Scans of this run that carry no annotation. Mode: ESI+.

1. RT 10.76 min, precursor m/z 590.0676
313.199 4
331.214 6
365.141 4
438.292 4
447.288 9
505.336 4
563.374 5
587.545 7
588.555 9
590.064 100

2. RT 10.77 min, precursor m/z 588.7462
175.128 27
380.246 42
389.250 27
409.263 23
438.291 33
447.291 49
467.313 25
505.338 53
558.015 100
563.382 41

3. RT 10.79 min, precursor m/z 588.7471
337.103 30
365.141 25
380.246 31
389.253 63
438.289 28
447.292 79
448.300 32
496.335 42
505.330 40
558.021 100

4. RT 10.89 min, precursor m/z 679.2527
337.106 50
338.117 12
365.136 100
366.142 24
677.426 13

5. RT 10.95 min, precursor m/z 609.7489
117.086 5
380.244 4
389.248 7
409.262 4
438.289 5
447.296 11
505.338 5
563.378 7
607.526 6
609.746 100

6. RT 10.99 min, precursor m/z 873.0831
87.045 6
200.121 6
417.246 6
475.283 8
533.331 7
591.372 9
649.419 9
707.457 8
823.543 6
873.080 100

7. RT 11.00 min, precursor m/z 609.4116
380.246 4
389.255 7
409.269 4
438.789 5
447.295 8
467.309 5
505.340 6
563.373 5
607.531 4
609.413 100

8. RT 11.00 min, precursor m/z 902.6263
99.081 6
117.091 8
186.124 6
447.294 7
505.337 7
563.378 8
621.420 7
679.460 8
737.501 8
902.626 100

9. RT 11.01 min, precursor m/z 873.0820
87.045 7
200.123 7
475.287 6
533.331 11
591.373 7
649.424 9
707.465 8
823.545 7
870.597 6
873.078 100

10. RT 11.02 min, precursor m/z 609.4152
157.102 4
313.197 6
331.201 4
389.249 7
409.266 4
447.291 7
467.311 4
505.332 9
563.376 8
609.413 100

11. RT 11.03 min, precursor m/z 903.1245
117.091 5
186.125 6
447.295 6
505.337 5
563.377 7
621.420 7
679.465 6
737.505 6
795.548 7
903.128 100

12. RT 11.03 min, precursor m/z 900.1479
117.090 58
157.104 59
175.134 82
186.122 64
389.254 64
447.292 100
505.334 80
563.375 69
621.422 71
737.501 64

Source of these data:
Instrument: maXis
Study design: Untargeted metabolomics survey of many fruits, vegetables and herbs as part of the Global FoodOmics project. Each food item is extracted with ethanol and profiled by LC-MS/MS, with solvent blanks between samples.
Run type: blank
Method: solvent blank
Study: GFOP - Food - Plate2 fruit vegetable
Repository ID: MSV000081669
